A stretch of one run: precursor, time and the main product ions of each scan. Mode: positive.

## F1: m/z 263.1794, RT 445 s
m/z	RA [%]
107.034	6.43
113.050	6.15
121.029	51.42
122.032	9.50
139.038	100.00
140.043	17.87
141.044	7.26
166.130	5.87
187.002	6.15
245.227	6.15

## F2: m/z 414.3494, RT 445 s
m/z	RA [%]
132.993	27.04
146.113	28.38
177.099	27.04
282.171	27.04
295.263	100.00
317.301	31.08
361.197	32.45
371.023	28.38
397.346	27.04
411.419	32.45

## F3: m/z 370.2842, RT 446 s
m/z	RA [%]
201.020	75.77
211.238	100.00
225.011	63.63
225.109	60.60
234.893	66.65
243.211	60.60
253.190	60.60
321.920	60.60
335.286	90.88
368.198	60.60

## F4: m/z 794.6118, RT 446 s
m/z	RA [%]
175.155	65.79
283.201	65.79
283.262	100.00
325.275	73.72
354.072	63.17
367.270	68.45
416.248	63.17
437.204	63.17
441.229	84.21
465.183	68.45

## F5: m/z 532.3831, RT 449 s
m/z	RA [%]
124.991	12.92
239.149	17.22
309.281	13.24
435.366	100.00
436.367	54.30
437.364	9.27
452.394	51.32
453.397	16.55
457.356	9.27
513.330	10.93

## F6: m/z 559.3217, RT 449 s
m/z	RA [%]
144.073	16.47
221.135	15.29
232.120	15.29
309.276	100.00
310.288	19.41
320.737	16.47
428.246	17.06
480.440	22.95
481.420	18.24
550.368	16.47

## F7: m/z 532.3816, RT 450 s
m/z	RA [%]
123.094	8.91
133.084	21.07
239.145	10.98
309.279	55.47
310.284	22.25
311.281	9.50
435.367	100.00
436.372	27.59
452.394	35.01
457.350	11.27

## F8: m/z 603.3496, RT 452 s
m/z	RA [%]
142.939	44.43
239.089	84.69
265.105	47.22
441.318	43.04
455.342	44.43
483.371	100.00
499.370	59.69
523.358	56.93
524.454	97.22
601.373	56.93

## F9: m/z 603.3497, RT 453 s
m/z	RA [%]
196.067	42.61
276.149	42.61
287.147	62.27
329.177	47.52
365.137	45.88
483.365	93.45
523.349	44.25
524.361	52.44
524.444	100.00
601.441	42.61

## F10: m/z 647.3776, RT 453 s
m/z	RA [%]
141.096	33.34
187.152	32.04
239.087	52.55
265.100	43.60
337.104	37.17
361.734	30.77
361.980	30.77
421.272	30.77
527.391	100.00
544.386	37.17

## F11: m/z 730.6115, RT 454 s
m/z	RA [%]
207.138	44.84
227.131	55.18
293.211	41.40
337.106	44.84
397.220	60.34
415.235	46.55
633.461	69.00
647.336	56.92
713.552	100.00
714.548	41.40

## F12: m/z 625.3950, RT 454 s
m/z	RA [%]
105.071	7.42
199.125	6.87
211.028	6.59
283.262	10.99
501.382	10.44
545.401	100.00
546.404	53.56
547.411	6.87
609.458	9.89
623.434	9.34

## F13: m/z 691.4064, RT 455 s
m/z	RA [%]
93.070	13.13
309.128	20.70
365.132	14.64
527.389	14.14
571.420	100.00
572.422	28.78
612.478	17.17
687.538	29.28
688.537	20.70
689.492	23.73

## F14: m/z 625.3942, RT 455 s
m/z	RA [%]
255.149	8.11
283.265	48.05
411.383	8.11
545.404	100.00
546.405	56.15
547.414	9.91
571.315	7.51
609.454	12.61
622.416	9.01
623.386	7.81

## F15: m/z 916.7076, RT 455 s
m/z	RA [%]
238.960	17.52
247.936	18.90
309.278	65.43
310.284	27.20
321.926	29.96
359.950	21.66
453.949	23.50
565.964	39.62
677.977	100.00
789.989	52.98

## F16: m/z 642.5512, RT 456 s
m/z	RA [%]
119.064	26.20
119.086	27.39
133.083	50.00
175.136	33.33
265.164	45.25
415.250	29.76
527.388	70.22
625.484	67.86
626.493	100.00
636.951	47.61

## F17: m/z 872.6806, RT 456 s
m/z	RA [%]
91.056	10.38
125.134	11.32
149.099	11.79
289.208	10.38
309.280	100.00
309.360	10.84
310.284	25.00
555.276	11.32
735.393	11.32
747.307	10.38

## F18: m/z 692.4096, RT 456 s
m/z	RA [%]
237.068	15.49
239.085	13.72
243.121	18.59
265.102	14.16
266.112	13.72
309.126	14.16
527.396	15.04
571.419	100.00
572.420	30.98
573.425	15.49

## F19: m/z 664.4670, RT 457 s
m/z	RA [%]
161.131	7.46
186.136	6.90
285.276	10.77
567.449	11.60
568.449	9.39
584.472	100.00
585.479	42.82
589.327	6.90
589.435	41.99
661.479	8.84

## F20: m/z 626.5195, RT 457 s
m/z	RA [%]
137.096	11.11
221.151	11.48
283.262	20.00
284.266	11.85
296.225	10.00
545.401	100.00
546.407	21.85
608.423	11.11
623.398	9.63
623.438	9.63

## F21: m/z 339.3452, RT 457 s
m/z	RA [%]
109.103	13.06
121.103	10.30
135.113	8.80
149.130	9.30
153.128	9.30
163.079	9.30
195.171	8.80
257.245	13.32
313.202	10.05
337.105	100.00

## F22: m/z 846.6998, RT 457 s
m/z	RA [%]
115.112	100.00
173.154	94.96
231.194	56.97
289.237	56.97
295.190	39.25
331.217	44.32
347.280	37.99
807.999	40.51
830.636	37.99
844.591	53.16

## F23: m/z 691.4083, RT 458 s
m/z	RA [%]
239.083	20.83
527.398	15.48
571.423	100.00
572.420	21.43
611.474	61.29
675.397	15.48
688.535	25.00
689.419	17.85
689.460	32.13
689.483	19.04

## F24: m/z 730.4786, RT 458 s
m/z	RA [%]
227.128	6.35
371.257	4.33
401.317	4.80
545.477	4.64
607.398	5.11
633.454	100.00
634.458	43.19
635.467	13.62
655.506	4.95
727.433	9.13

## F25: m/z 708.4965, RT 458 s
m/z	RA [%]
266.174	10.44
365.136	19.68
481.332	10.44
611.473	22.49
628.503	100.00
629.505	29.71
630.495	14.45
633.452	10.85
674.516	14.05
705.462	15.66

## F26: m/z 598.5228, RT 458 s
m/z	RA [%]
133.086	24.61
221.141	25.12
283.173	20.42
299.297	28.80
301.213	30.37
309.203	20.42
371.232	19.37
537.448	16.76
581.465	100.00
582.464	52.87

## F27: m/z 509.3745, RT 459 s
m/z	RA [%]
239.237	41.59
257.249	59.55
283.170	82.07
419.240	34.83
427.339	61.79
442.236	50.59
463.278	34.83
493.412	97.77
507.298	35.98
507.356	100.00

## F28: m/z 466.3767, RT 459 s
m/z	RA [%]
175.097	25.85
205.106	26.96
219.180	29.22
221.136	26.96
293.954	28.09
294.203	25.85
383.313	64.04
384.314	100.00
429.333	34.83
463.254	32.59

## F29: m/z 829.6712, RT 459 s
m/z	RA [%]
115.112	27.00
117.092	14.07
173.154	100.00
175.131	18.40
231.192	20.12
232.199	10.35
234.175	11.21
289.237	13.79
441.224	12.07
827.545	12.65

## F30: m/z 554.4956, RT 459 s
m/z	RA [%]
133.086	20.46
177.113	24.60
299.296	11.04
301.215	11.49
327.199	24.37
343.324	8.51
427.338	10.35
537.434	100.00
538.438	37.23
539.446	12.18

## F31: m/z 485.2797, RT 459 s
m/z	RA [%]
195.120	66.15
213.114	92.29
231.125	86.15
313.279	56.93
427.305	58.44
441.218	66.15
442.236	78.44
469.348	84.58
482.365	100.00
483.376	84.58

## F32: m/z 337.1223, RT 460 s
m/z	RA [%]
107.071	22.89
116.061	27.72
133.089	25.29
151.091	22.89
167.144	24.10
195.125	33.74
294.728	22.89
312.248	25.29
335.209	24.10
335.256	100.00

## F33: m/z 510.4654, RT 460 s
m/z	RA [%]
125.097	6.13
133.084	12.71
177.115	5.53
221.139	5.23
283.174	26.61
284.181	6.58
299.295	18.24
493.409	100.00
494.414	22.28
495.420	7.32

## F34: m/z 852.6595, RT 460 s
m/z	RA [%]
173.115	41.00
339.290	69.99
340.289	34.01
365.122	32.01
419.241	49.01
441.228	98.02
442.231	33.00
831.627	30.99
848.663	49.01
849.662	100.00

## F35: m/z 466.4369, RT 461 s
m/z	RA [%]
133.085	25.22
177.113	22.80
211.236	8.55
239.149	99.37
240.153	14.70
299.292	9.87
419.239	8.99
449.384	100.00
450.388	32.01
451.400	12.06

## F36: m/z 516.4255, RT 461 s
m/z	RA [%]
145.118	43.10
177.092	70.69
197.197	46.53
301.201	46.53
435.212	100.00
444.258	39.65
455.314	50.00
466.363	39.65
513.365	74.12
514.360	50.00

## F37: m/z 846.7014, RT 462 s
m/z	RA [%]
115.113	48.73
173.151	100.00
231.194	56.40
234.178	42.29
289.239	46.14
291.217	48.73
339.286	67.93
441.220	46.14
829.623	47.42
830.631	43.60

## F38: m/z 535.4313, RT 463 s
m/z	RA [%]
180.983	19.65
237.166	19.65
414.749	19.65
429.820	20.51
526.887	81.19
527.390	100.00
527.890	48.71
529.367	49.57
533.342	20.51
533.430	21.37

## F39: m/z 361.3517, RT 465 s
m/z	RA [%]
105.033	39.79
106.037	5.17
107.070	10.85
116.986	5.94
130.981	6.46
141.169	5.17
151.096	24.55
163.076	100.00
164.079	16.54
255.193	6.46

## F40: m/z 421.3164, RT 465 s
m/z	RA [%]
97.063	26.75
114.070	29.07
151.097	25.60
195.125	100.00
196.124	29.07
200.998	27.92
339.289	74.44
405.357	67.46
406.363	66.31
419.347	38.37

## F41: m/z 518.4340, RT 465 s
m/z	RA [%]
177.092	35.89
227.130	46.19
243.124	13.75
245.138	82.81
246.145	14.88
309.280	31.30
313.274	100.00
314.279	20.23
483.368	80.18
484.375	24.43

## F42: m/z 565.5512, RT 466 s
m/z	RA [%]
135.116	12.93
149.130	8.10
227.203	10.08
247.244	16.91
248.243	8.95
265.253	100.00
266.255	14.92
283.263	38.77
284.268	10.08
529.499	10.08

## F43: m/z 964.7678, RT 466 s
m/z	RA [%]
241.135	48.88
441.326	100.00
447.175	55.86
471.331	60.50
492.356	53.51
500.387	53.51
503.309	48.88
508.367	53.51
521.346	62.84
681.432	48.88

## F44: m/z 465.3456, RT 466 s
m/z	RA [%]
144.111	53.47
153.059	62.77
177.112	62.77
336.168	95.31
340.208	100.00
383.311	95.31
384.319	81.35
421.361	51.16
443.274	51.16
463.360	69.77

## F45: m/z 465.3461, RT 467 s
m/z	RA [%]
125.040	39.08
127.105	42.18
153.052	50.00
315.282	50.00
340.209	40.63
383.311	100.00
421.344	45.31
449.387	48.45
460.848	51.58
463.332	65.61

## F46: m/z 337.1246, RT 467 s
m/z	RA [%]
167.139	84.00
204.025	84.00
259.076	84.00
317.296	92.00
321.164	87.98
321.220	100.00
335.130	55.99
335.172	60.01

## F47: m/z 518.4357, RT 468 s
m/z	RA [%]
125.096	21.83
227.128	91.85
228.128	20.19
245.138	100.00
246.139	22.16
313.273	98.68
314.277	34.86
377.196	14.98
483.366	60.89
484.370	19.54

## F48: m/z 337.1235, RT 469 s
m/z	RA [%]
295.169	100.00

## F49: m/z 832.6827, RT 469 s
m/z	RA [%]
133.088	30.62
177.110	23.13
221.140	15.02
265.169	17.41
357.343	17.72
521.349	15.31
523.358	13.51
815.611	100.00
816.614	41.14
817.623	21.03

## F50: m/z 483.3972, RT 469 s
m/z	RA [%]
123.118	15.46
138.111	14.94
141.115	18.55
171.098	15.46
227.129	25.25
239.237	20.61
240.154	21.13
435.370	24.23
445.372	15.46
481.366	100.00

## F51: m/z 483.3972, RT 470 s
m/z	RA [%]
139.054	11.54
143.106	11.05
171.102	23.07
195.123	25.47
239.149	26.44
361.276	11.05
418.299	12.02
435.371	32.68
480.384	21.15
481.364	100.00

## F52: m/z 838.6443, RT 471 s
m/z	RA [%]
268.120	30.01
279.207	26.26
287.149	28.77
299.233	28.77
375.209	30.01
397.194	30.01
597.497	28.77
834.633	100.00
835.491	32.51
835.634	55.01

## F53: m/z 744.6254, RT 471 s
m/z	RA [%]
115.112	27.11
133.084	49.28
173.153	34.49
177.112	22.66
233.166	26.13
272.203	22.66
314.316	24.15
647.469	23.65
727.553	100.00
728.557	87.20

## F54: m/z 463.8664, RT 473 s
m/z	RA [%]
173.152	8.26
214.157	10.30
311.226	6.23
383.314	100.00
384.315	30.54
385.313	5.51
452.849	5.27
453.857	7.18
455.329	21.56
455.828	12.82

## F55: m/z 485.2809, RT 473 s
m/z	RA [%]
97.014	36.72
133.084	40.51
232.127	57.00
308.186	35.46
340.212	43.04
340.707	39.25
351.206	34.20
381.338	34.20
482.369	100.00
483.378	86.08

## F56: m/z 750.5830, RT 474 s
m/z	RA [%]
173.153	100.00
174.152	38.60
231.193	36.62
233.177	44.54
269.718	37.61
289.235	27.71
299.746	26.73
330.240	41.57
743.073	41.57
746.581	88.12

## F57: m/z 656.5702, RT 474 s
m/z	RA [%]
133.085	9.53
177.114	17.08
221.138	13.49
313.307	16.01
357.334	9.18
415.252	16.01
639.504	100.00
640.509	33.98
641.508	11.69
642.525	7.92

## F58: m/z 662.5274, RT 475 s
m/z	RA [%]
145.122	100.00
217.180	20.43
289.236	23.32
361.290	18.08
433.352	11.03
642.510	10.67
649.524	9.22
658.537	10.67
659.536	21.15
660.533	8.14

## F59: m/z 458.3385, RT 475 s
m/z	RA [%]
151.097	28.96
175.139	9.57
211.240	10.08
361.331	100.00
362.334	23.43
363.328	7.81
378.353	9.07
386.296	6.55
455.336	16.63
456.340	13.85

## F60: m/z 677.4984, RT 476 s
m/z	RA [%]
141.025	27.18
299.213	26.22
309.290	29.11
332.971	29.11
337.104	38.82
365.136	100.00
366.142	25.23
406.253	28.15
674.451	26.22
675.493	29.11

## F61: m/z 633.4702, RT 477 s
m/z	RA [%]
117.092	62.52
129.097	62.52
135.083	57.52
150.040	75.00
171.110	57.52
190.995	62.52
309.273	62.52
557.311	60.00
629.423	72.52
631.480	100.00

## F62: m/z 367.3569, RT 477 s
m/z	RA [%]
95.087	7.98
96.094	8.26
105.072	13.11
133.101	8.83
145.101	19.95
159.118	15.67
214.179	7.98
247.238	11.11
269.225	9.40
365.135	100.00

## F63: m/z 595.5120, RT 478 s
m/z	RA [%]
133.085	100.00
135.095	21.35
177.112	97.15
178.119	26.40
221.138	41.02
239.149	25.27
313.310	44.38
357.341	23.03
371.228	54.48
551.455	33.14

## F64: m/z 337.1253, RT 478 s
m/z	RA [%]
107.069	86.92
123.117	60.89
129.092	100.00
151.096	95.61
167.142	91.31
195.064	82.62

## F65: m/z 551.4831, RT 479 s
m/z	RA [%]
133.086	85.84
141.160	17.47
161.117	19.24
169.195	17.75
177.112	100.00
269.278	18.65
313.311	53.85
327.199	69.86
357.332	52.08
507.428	41.12

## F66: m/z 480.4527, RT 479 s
m/z	RA [%]
105.069	7.93
133.087	7.39
141.163	5.76
177.110	8.29
239.149	30.44
240.147	7.21
313.312	6.49
463.398	100.00
464.401	17.30
465.398	10.45

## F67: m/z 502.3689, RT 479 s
m/z	RA [%]
133.085	8.67
142.121	4.89
192.060	5.11
195.122	18.66
405.356	100.00
406.362	33.11
408.375	10.00
422.386	7.11
499.369	9.56
500.371	11.11

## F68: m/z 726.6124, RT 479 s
m/z	RA [%]
134.091	29.21
161.133	33.68
177.111	52.81
215.166	29.21
365.134	48.29
459.270	31.45
666.508	32.56
705.689	30.33
709.545	100.00
710.546	34.82

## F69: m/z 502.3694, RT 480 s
m/z	RA [%]
133.086	7.23
195.122	19.20
405.357	100.00
406.362	31.18
407.360	5.36
422.384	8.63

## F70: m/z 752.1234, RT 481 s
m/z	RA [%]
115.112	89.60
117.092	100.00
173.154	87.49
175.129	30.20
231.195	33.34
289.245	40.63
291.215	37.51
743.062	34.37
743.549	42.71
749.488	65.63

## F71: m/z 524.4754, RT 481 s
m/z	RA [%]
133.085	10.72
177.113	8.76
221.140	4.48
283.174	14.38
313.310	5.62
357.335	5.51
507.426	100.00
508.429	29.22
509.429	6.71

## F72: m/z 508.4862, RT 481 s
m/z	RA [%]
133.088	9.67
177.112	12.85
239.147	8.07
283.179	5.95
427.339	100.00
428.343	27.64
429.345	6.59
463.399	30.49
464.404	9.25

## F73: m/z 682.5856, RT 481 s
m/z	RA [%]
133.085	31.79
265.173	18.61
295.175	20.16
327.215	20.16
339.321	23.26
365.135	21.72
415.252	33.33
483.345	20.94
665.521	100.00
666.520	79.85

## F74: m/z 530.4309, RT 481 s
m/z	RA [%]
111.112	78.12
117.090	100.00
122.110	68.75
142.937	78.12
239.151	81.25
258.117	68.75
281.207	68.75
360.340	68.75
374.916	75.00
463.401	68.75

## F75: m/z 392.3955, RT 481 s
m/z	RA [%]
107.069	8.45
107.084	5.48
111.118	5.94
133.087	33.11
141.162	10.96
151.097	100.00
156.941	5.48
313.308	11.19
375.347	74.41
376.349	15.06

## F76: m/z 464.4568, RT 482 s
m/z	RA [%]
117.092	9.42
133.085	53.07
141.164	9.08
155.179	10.10
177.112	22.61
195.123	21.75
239.149	43.82
313.310	10.45
419.372	100.00
420.376	18.16

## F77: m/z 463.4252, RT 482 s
m/z	RA [%]
133.086	54.39
151.095	10.61
155.175	8.22
177.112	23.34
195.123	19.90
239.148	39.26
240.152	16.17
357.335	9.81
419.372	100.00
420.378	36.87

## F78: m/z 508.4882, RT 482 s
m/z	RA [%]
202.874	4.05
207.207	4.22
254.893	4.73
263.237	4.73
427.339	100.00
428.347	16.55
451.353	4.73
463.400	17.91
464.401	5.74

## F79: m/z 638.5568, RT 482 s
m/z	RA [%]
221.141	11.93
309.187	13.85
337.303	11.54
339.322	12.70
383.349	11.93
397.335	10.39
533.435	11.54
621.493	100.00
622.497	17.31
623.500	11.54

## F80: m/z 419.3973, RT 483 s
m/z	RA [%]
133.086	59.13
141.164	7.76
151.096	11.65
177.112	36.79
195.123	100.00
196.125	17.37
225.253	7.03
313.310	7.95
314.307	12.94
375.345	10.35

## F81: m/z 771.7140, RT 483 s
m/z	RA [%]
397.328	100.00
398.335	19.31
399.331	7.15

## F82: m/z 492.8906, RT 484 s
m/z	RA [%]
115.111	26.73
173.153	52.64
214.155	20.32
231.194	19.85
481.872	83.20
482.372	66.40
482.872	25.13
484.350	100.00
484.850	48.49
490.386	33.76

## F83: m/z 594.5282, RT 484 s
m/z	RA [%]
221.144	11.35
238.091	10.48
256.822	10.92
327.201	48.91
383.347	13.97
446.398	15.72
534.456	12.66
577.466	100.00
578.464	71.18
579.475	17.47

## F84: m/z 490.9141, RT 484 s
m/z	RA [%]
115.111	25.44
173.154	100.00
175.132	22.57
185.134	33.72
214.155	36.01
231.197	52.59
232.198	16.28
233.173	35.13
243.170	18.29
289.234	19.71

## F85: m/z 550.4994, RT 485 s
m/z	RA [%]
133.085	15.34
283.172	8.17
449.381	12.62
450.383	24.26
451.394	13.12
471.366	100.00
472.367	33.18
533.439	65.33
534.446	17.58
535.440	10.39

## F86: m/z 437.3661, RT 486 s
m/z	RA [%]
121.099	60.94
135.079	42.21
187.149	37.50
190.125	42.21
195.123	59.38
212.127	39.06
239.178	40.65
419.373	100.00
420.379	65.65
435.308	71.88

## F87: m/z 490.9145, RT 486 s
m/z	RA [%]
173.154	52.88
214.156	24.28
233.174	17.29
243.178	16.71
269.718	15.00
481.870	100.00
482.372	55.57
482.875	14.86
484.349	41.14
484.851	23.85

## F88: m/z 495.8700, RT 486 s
m/z	RA [%]
115.112	37.72
173.153	49.81
185.132	29.43
214.156	34.72
243.172	47.19
484.348	69.82
484.852	67.20
485.353	43.77
492.862	98.15
493.365	100.00

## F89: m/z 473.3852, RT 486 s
m/z	RA [%]
115.113	11.82
117.091	12.66
173.152	38.18
175.134	17.30
233.174	18.36
291.215	8.23
349.259	10.34
407.301	11.60
465.346	8.23
471.365	100.00

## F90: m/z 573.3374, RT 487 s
m/z	RA [%]
141.103	28.75
142.938	47.49
157.123	28.75
179.182	28.75
300.218	35.00
405.295	42.50
469.351	48.72
494.439	100.00
495.443	59.98
539.485	35.00

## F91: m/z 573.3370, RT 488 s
m/z	RA [%]
116.984	32.40
221.073	32.40
243.115	33.79
248.915	31.00
425.335	38.04
470.373	33.79
493.364	31.00
493.413	32.40
494.441	100.00
495.445	42.25

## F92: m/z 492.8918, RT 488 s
m/z	RA [%]
115.111	40.63
173.153	64.97
231.196	32.49
243.175	30.97
481.870	100.00
482.374	39.09
482.877	46.21
484.350	76.18
485.356	44.69
490.384	42.15

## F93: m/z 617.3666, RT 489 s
m/z	RA [%]
95.085	55.23
148.059	60.51
151.031	55.23
237.073	65.79
289.166	60.51
469.447	73.66
497.379	100.00
513.372	73.66
538.476	92.09
564.397	57.87

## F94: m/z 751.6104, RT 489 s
m/z	RA [%]
115.111	39.85
117.089	31.88
173.152	100.00
233.174	23.20
289.245	18.84
421.350	24.64
744.070	23.20
744.567	23.20
748.528	21.01
749.404	41.31

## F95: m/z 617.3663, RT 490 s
m/z	RA [%]
101.060	19.08
107.007	18.33
142.939	31.31
239.086	24.43
427.353	34.35
497.380	24.43
537.427	21.37
538.469	100.00
539.477	20.61
615.424	34.35

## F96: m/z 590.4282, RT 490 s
m/z	RA [%]
97.105	6.65
177.110	11.78
233.229	6.95
493.409	56.20
494.413	33.23
510.434	100.00
511.437	29.30
515.384	15.71
572.874	7.25
576.382	6.95

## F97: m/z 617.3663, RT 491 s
m/z	RA [%]
265.113	38.79
309.276	27.56
317.243	31.65
345.276	26.54
497.379	100.00
537.436	33.70
538.466	82.67
539.468	35.71
614.507	28.59
615.430	43.88

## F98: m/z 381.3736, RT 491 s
m/z	RA [%]
91.052	39.33
105.069	60.64
109.103	47.53
131.089	39.33
133.102	67.19
145.100	100.00
165.168	40.97
173.134	57.38
233.214	39.33
379.322	52.47

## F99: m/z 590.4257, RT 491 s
m/z	RA [%]
145.125	5.61
299.292	5.61
406.358	5.61
493.410	64.36
494.410	13.67
495.423	6.95
510.437	100.00
511.441	43.95
512.439	9.42
515.394	11.88

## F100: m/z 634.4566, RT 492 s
m/z	RA [%]
133.085	14.45
141.113	12.05
172.137	10.44
537.433	22.08
554.461	100.00
555.460	32.93
556.465	11.24
559.423	35.35
629.462	10.44
632.285	10.44

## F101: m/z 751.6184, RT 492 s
m/z	RA [%]
115.111	57.56
117.093	33.02
173.154	25.47
268.117	27.36
313.282	24.53
617.330	25.47
743.554	31.12
743.642	24.53
749.407	100.00
749.476	81.16

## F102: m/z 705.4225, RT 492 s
m/z	RA [%]
239.090	34.64
365.138	66.30
465.333	29.68
515.384	28.70
585.435	100.00
586.436	65.34
587.450	34.64
617.337	25.73
658.485	26.72
703.465	28.70

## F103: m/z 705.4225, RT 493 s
m/z	RA [%]
239.087	21.86
365.137	63.93
366.137	18.57
377.313	20.76
405.297	18.03
582.496	22.96
585.435	100.00
586.438	22.96
626.509	20.76
699.008	17.49

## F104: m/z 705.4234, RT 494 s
m/z	RA [%]
142.939	14.14
151.037	13.63
195.064	13.88
239.087	14.40
361.265	15.94
365.133	26.74
405.291	13.88
541.411	17.48
585.433	100.00
586.435	25.97

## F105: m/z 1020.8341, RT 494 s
m/z	RA [%]
115.113	34.38
117.088	32.81
137.091	32.81
173.153	100.00
224.156	37.49
307.259	35.95
329.209	34.38
405.296	40.63
697.500	40.63
1019.119	34.38

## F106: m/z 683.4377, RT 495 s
m/z	RA [%]
402.240	7.89
483.366	11.96
533.512	6.46
559.416	67.24
560.423	17.47
600.509	9.33
603.442	100.00
604.450	38.28
605.452	19.14
663.455	9.09

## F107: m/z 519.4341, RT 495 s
m/z	RA [%]
117.090	13.48
173.153	41.26
231.194	14.53
243.175	16.85
311.294	19.37
510.893	100.00
511.394	67.58
511.894	21.90
513.372	36.43
513.874	18.95

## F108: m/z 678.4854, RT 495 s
m/z	RA [%]
337.103	11.60
338.101	11.35
365.137	24.16
581.464	16.91
582.499	14.25
598.486	100.00
599.492	37.67
600.495	12.08
603.450	19.32
675.473	11.83

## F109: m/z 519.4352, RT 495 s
m/z	RA [%]
115.112	10.66
117.091	15.37
173.155	25.42
231.196	11.79
269.720	10.74
510.891	100.00
511.392	38.09
511.894	20.61
513.370	39.82
513.871	13.62

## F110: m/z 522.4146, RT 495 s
m/z	RA [%]
115.111	35.40
173.154	45.80
214.153	28.21
243.175	33.41
510.891	86.40
511.393	95.58
513.372	100.00
513.872	68.54
519.404	61.87
519.907	59.88

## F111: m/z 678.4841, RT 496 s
m/z	RA [%]
337.103	23.07
365.135	48.61
366.144	10.16
371.253	8.31
581.457	19.69
582.470	11.08
598.488	100.00
599.486	47.39
600.498	14.15
603.439	30.47

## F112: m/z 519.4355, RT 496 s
m/z	RA [%]
115.111	15.31
173.153	35.91
231.196	13.76
243.177	11.41
298.738	21.22
510.892	100.00
511.394	64.75
511.894	21.83
513.371	33.69
513.873	17.15

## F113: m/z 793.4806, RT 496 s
m/z	RA [%]
133.089	18.56
184.904	20.98
410.299	22.59
673.489	100.00
674.492	87.14
675.499	28.23
691.494	20.17
692.499	25.81
693.499	33.07
705.380	28.23

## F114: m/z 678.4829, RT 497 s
m/z	RA [%]
133.085	11.50
337.105	22.64
365.136	38.67
366.134	10.11
581.457	19.86
598.490	100.00
599.494	45.65
600.496	22.30
603.447	34.84
663.445	9.41

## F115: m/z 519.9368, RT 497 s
m/z	RA [%]
115.112	31.98
117.091	21.56
173.153	53.03
231.197	19.19
243.176	14.86
510.892	100.00
511.394	70.36
511.894	19.80
513.369	49.73
513.873	15.84

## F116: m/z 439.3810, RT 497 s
m/z	RA [%]
107.087	97.28
116.066	64.88
131.086	64.88
133.097	62.16
141.165	59.44
185.134	100.00
187.153	70.25
215.174	70.25
219.139	81.05
226.957	70.25

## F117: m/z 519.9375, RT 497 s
m/z	RA [%]
115.111	12.57
173.153	43.55
214.155	12.04
231.194	10.09
233.174	11.39
510.893	100.00
511.395	60.84
511.896	19.80
513.371	47.66
513.872	21.15

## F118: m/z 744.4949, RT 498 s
m/z	RA [%]
173.154	9.21
227.199	5.90
231.198	9.78
269.727	7.05
629.462	24.46
647.471	100.00
648.470	44.17
649.476	6.76
663.436	6.48
742.567	13.95

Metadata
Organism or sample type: Homo sapiens
Instrument: maXis
Study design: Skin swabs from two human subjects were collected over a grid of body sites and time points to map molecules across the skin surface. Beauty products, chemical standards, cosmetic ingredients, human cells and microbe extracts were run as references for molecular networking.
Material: skin swab
Data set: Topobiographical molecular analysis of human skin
